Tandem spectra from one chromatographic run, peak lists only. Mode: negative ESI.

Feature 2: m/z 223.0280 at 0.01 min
70.0782  1;
74.9893  3;
86.9553  1;
92.9998  3;
149.0082  4;
206.9965  2;
223.0279  100

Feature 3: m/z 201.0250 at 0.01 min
59.0124  100;
157.0346  6;
159.0139  5;
201.0249  13

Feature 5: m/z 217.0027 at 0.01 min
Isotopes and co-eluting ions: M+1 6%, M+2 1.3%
59.0124  100;
174.9916  38;
217.0025  16

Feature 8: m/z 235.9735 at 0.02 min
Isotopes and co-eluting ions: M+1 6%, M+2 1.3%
59.0124  100;
152.9907  4;
175.0098  4;
208.9490  5

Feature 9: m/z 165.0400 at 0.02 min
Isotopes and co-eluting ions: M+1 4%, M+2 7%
74.9892  6;
91.0207  4;
93.0000  8;
149.0085  100;
165.0397  16

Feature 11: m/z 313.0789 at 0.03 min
74.9892  15;
91.0207  100;
92.9999  13;
120.0734  6;
267.7996  6;
278.8270  6

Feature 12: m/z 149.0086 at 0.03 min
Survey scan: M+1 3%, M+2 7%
65.0130  32;
65.0731  7;
65.9970  19;
91.0289  18;
93.0000  13;
108.0443  9;
131.0600  14;
149.0083  100

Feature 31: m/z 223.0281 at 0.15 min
59.9584  1;
71.0210  1;
74.9892  5;
92.9999  4;
149.0082  3;
206.9966  2;
223.0280  100

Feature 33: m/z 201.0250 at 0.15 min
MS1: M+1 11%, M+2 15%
59.0124  100;
157.0349  5;
159.0140  7;
201.0251  13

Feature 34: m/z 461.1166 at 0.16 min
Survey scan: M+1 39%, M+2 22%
62.8941  4;
89.0414  84;
150.0308  5;
205.8664  5;
214.0316  5;
281.0150  29;
282.9958  8;
339.0026  16;
371.0664  100;
387.1393  5;
414.3583  5;
445.0859  7

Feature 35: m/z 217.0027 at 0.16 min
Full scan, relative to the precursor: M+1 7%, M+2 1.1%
59.0124  100;
174.9917  34;
184.8578  13;
217.0022  15

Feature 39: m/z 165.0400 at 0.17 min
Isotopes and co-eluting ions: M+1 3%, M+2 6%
59.0124  4;
74.9895  6;
75.0073  27;
91.0206  3;
93.0000  6;
149.0085  100;
165.0397  30

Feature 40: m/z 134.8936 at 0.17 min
59.0124  1;
72.9917  1;
75.0073  6;
99.9244  4;
134.8935  100

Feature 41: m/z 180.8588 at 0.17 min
57.0332  1;
59.0124  1;
70.9649  1;
71.0124  1;
79.0286  1;
123.0551  2;
180.8583  100

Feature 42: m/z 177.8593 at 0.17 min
57.0388  1;
65.0130  2;
70.0670  1;
94.9420  1;
106.0397  3;
120.0556  8;
177.8591  100

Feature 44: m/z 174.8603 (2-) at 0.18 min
59.0123  20;
71.0124  26;
72.9916  3;
85.0282  3;
87.0073  53;
92.9266  37;
115.0024  76;
116.9272  8;
174.8601  100

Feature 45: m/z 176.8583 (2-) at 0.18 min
51.2934  1;
53.3329  2;
58.9502  2;
68.6436  2;
72.0981  2;
77.2360  2;
94.9237  40;
100.5322  2;
124.7289  2;
152.4805  2;
176.8580  100

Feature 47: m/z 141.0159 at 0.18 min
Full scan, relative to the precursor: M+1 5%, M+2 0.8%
59.0124  100

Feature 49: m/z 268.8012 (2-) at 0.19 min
92.9266  100;
94.9237  69;
150.8855  7;
152.8827  12

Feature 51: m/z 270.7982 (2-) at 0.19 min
92.9266  50;
94.9237  100;
96.9207  18;
152.8828  10;
154.8797  5

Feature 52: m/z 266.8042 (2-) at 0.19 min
92.9266  100;
150.8856  10

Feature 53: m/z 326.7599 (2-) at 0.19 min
92.9266  100;
94.9236  49;
150.8854  12;
152.8827  13;
208.8444  5;
210.8420  7

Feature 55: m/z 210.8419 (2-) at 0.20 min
92.9266  96;
94.9237  100

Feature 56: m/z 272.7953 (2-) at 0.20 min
92.9266  40;
94.9237  100;
96.9207  46;
152.8826  6;
154.8797  12

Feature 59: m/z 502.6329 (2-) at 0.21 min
92.9266  100;
94.9236  45;
116.9712  19;
150.8857  16;
152.8826  20;
208.8449  8;
210.8424  13;
212.8391  4;
266.8046  6;
268.8011  18;
270.7984  9

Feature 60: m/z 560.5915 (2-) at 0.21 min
92.9266  100;
94.9237  36;
116.9712  6;
150.8858  16;
152.8824  15;
208.8445  11;
210.8416  11;
212.8395  4;
232.8889  4;
266.8033  13;
268.8009  32;
270.7985  17;
326.7600  4;
328.7542  4

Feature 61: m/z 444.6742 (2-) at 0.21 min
59.0123  6;
92.9266  69;
94.9237  53;
96.9207  4;
116.9712  100;
141.0156  13;
150.8858  15;
152.8828  16;
208.8448  5;
210.8421  14;
266.8039  3;
268.8009  15;
270.7982  11

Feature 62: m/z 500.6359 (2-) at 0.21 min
58.6025  3;
92.9266  100;
94.9238  32;
95.5208  3;
110.2348  4;
113.4988  3;
150.8857  34;
152.8827  22;
189.1968  3;
208.8445  19;
210.8416  16;
211.9057  4;
266.8044  20;
268.7766  5;
268.8011  24;
508.1749  4

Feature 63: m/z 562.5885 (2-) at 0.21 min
92.9266  97;
94.9237  100;
96.9207  7;
116.9711  9;
150.8860  14;
152.8825  23;
154.8799  5;
208.8439  7;
210.8416  19;
212.8390  11;
234.8875  12;
256.8528  5;
258.8479  7;
266.8035  8;
268.8006  34;
270.7979  31;
272.7951  5;
316.8065  6

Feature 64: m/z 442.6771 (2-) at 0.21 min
92.9266  100;
94.9236  36;
96.9204  3;
116.0441  3;
138.1569  3;
146.4514  3;
150.8856  22;
152.8829  11;
208.8452  13;
210.8420  14;
232.8007  3;
266.8044  9;
268.8014  16;
402.7779  3

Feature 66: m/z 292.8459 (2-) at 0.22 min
92.9266  100;
94.9237  94;
150.8859  4;
152.8827  10

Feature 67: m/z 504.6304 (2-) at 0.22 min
92.9266  50;
94.9237  100;
96.9206  5;
116.9713  19;
118.9684  14;
150.8859  8;
152.8831  10;
198.8907  4;
200.8894  4;
210.8417  6;
212.8391  6;
258.8485  6;
268.8014  9;
270.7987  11;
290.2508  3;
290.5888  3;
383.8822  3;
479.0594  3

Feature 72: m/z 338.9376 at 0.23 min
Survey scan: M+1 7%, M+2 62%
92.9266  100;
116.9712  26

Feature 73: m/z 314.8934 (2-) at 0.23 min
92.9266  100;
116.9712  5;
150.8855  4

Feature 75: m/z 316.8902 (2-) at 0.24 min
92.9266  52;
94.9237  100;
116.9712  4;
152.8826  6

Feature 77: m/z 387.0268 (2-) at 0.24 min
59.0124  63;
92.9265  11;
94.9238  11;
116.9712  5;
141.0158  100;
222.9370  5

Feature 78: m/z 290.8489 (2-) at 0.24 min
92.9266  100;
150.8855  6

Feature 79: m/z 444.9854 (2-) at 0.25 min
59.0124  6;
92.9266  40;
94.9237  31;
116.9712  100;
141.0158  14;
150.8854  5;
152.8827  8;
198.8919  5;
198.9749  4;
210.8412  8;
268.8016  6;
270.7984  5

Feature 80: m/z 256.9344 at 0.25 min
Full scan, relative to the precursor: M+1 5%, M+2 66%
92.9266  100;
116.9712  11

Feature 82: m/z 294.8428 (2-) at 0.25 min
87.0073  4;
92.9266  28;
94.9236  100;
96.9207  26;
152.8829  4;
154.8798  4

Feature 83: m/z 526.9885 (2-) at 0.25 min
59.0124  7;
80.4160  4;
92.1534  4;
92.9267  32;
94.9237  20;
101.4405  4;
116.9711  100;
129.4440  4;
141.0159  16;
150.8857  4;
152.8828  8;
198.8918  11;
198.9766  4;
210.8422  5;
222.9356  6;
268.8016  9;
270.7986  5;
280.9777  5

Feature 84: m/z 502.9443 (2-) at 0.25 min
92.9266  100;
94.9237  29;
116.9712  23;
150.8855  9;
152.8828  16;
198.8922  3;
208.8447  5;
210.8424  11;
256.8512  4;
268.8013  15;
270.7978  6

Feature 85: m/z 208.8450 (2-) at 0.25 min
92.9266  100

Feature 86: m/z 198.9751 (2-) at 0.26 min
59.0125  7;
116.9712  100

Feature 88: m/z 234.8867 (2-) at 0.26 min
92.9266  56;
94.9237  100

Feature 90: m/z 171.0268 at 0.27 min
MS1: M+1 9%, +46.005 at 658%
89.0230  100

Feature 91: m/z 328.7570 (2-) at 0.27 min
92.9266  64;
94.9236  100;
96.9208  13;
141.0157  5;
150.8858  6;
152.8823  20;
154.8798  6;
210.8415  8;
212.8385  6

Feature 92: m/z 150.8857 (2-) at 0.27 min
92.9266  100

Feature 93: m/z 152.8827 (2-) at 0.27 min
92.9266  50;
94.9237  100

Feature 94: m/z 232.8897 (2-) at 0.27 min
92.9266  100

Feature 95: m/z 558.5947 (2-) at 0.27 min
70.9944  5;
78.0451  5;
78.8265  6;
92.9266  100;
94.9239  42;
120.7073  7;
135.0286  7;
150.8859  33;
152.8826  13;
208.8446  23;
210.8426  18;
266.8034  39;
268.8010  47;
291.7568  6;
295.0167  6;
383.2509  7;
514.6080  7;
578.6893  6

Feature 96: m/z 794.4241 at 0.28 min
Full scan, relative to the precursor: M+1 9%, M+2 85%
92.9266  100;
94.9237  52;
101.0688  12;
143.1038  13;
150.8853  20;
152.8826  23;
179.9367  15;
210.8408  18;
266.8051  25;
268.8008  55;
270.7973  30;
463.1217  16;
589.5593  13;
781.9639  13

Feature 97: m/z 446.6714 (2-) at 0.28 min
59.0124  5;
92.9266  61;
94.9236  54;
96.9208  10;
116.9714  18;
118.9682  100;
129.1134  5;
141.0162  12;
150.8850  12;
152.8827  12;
154.8796  5;
200.8894  13;
210.8418  7;
212.8388  12;
268.8030  5;
270.7988  10;
282.8926  7;
393.3013  6

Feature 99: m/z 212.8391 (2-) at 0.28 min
87.0072  5;
92.9266  27;
94.9237  100;
96.9207  22

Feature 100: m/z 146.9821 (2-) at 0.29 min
89.0230  100

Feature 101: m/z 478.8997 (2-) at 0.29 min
92.9266  100;
94.9236  4;
116.9711  11;
150.8854  7;
232.8898  6;
256.8506  5

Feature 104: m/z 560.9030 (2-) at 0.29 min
92.9266  100;
94.9238  14;
116.9711  14;
150.8851  10;
152.8827  4;
174.9306  4;
198.8922  6;
210.8419  6;
232.8896  11;
256.8497  10;
256.9326  3;
266.8035  3;
268.8011  7;
270.7980  5;
314.8103  3

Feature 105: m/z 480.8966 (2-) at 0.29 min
79.2259  3;
92.9266  71;
94.9237  100;
116.9711  15;
118.9684  5;
152.8828  14;
155.7666  3;
198.8918  4;
200.8890  4;
234.8858  8;
258.8477  6;
379.8789  4;
505.3125  3

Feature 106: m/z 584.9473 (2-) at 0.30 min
92.9266  100;
94.9238  10;
116.9711  49;
150.8855  3;
152.8833  4;
174.9302  4;
198.8915  16;
198.9757  5;
256.8503  15;
256.9332  13;
268.8003  5;
280.8962  6;
339.1542  3;
445.1635  3

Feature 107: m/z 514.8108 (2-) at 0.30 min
58.9471  4;
61.1074  6;
80.7877  5;
92.9265  100;
94.9237  59;
109.5288  5;
138.1404  4;
146.5238  5;
150.8855  8;
152.8830  12;
208.8455  6;
210.8418  21;
253.9229  5;
256.8492  7;
258.8475  10;
268.8004  11;
316.8083  6;
523.7274  5

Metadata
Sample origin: Homo sapiens
Instrument: Thermo Scientific Q Exactive Orbitrap
Material: cerebrospinal fluid
Method: lipidomics negative mode
Time: 1 month after transplantation
Clinical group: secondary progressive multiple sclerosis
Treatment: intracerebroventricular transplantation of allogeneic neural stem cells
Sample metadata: time group: FU1
Dataset: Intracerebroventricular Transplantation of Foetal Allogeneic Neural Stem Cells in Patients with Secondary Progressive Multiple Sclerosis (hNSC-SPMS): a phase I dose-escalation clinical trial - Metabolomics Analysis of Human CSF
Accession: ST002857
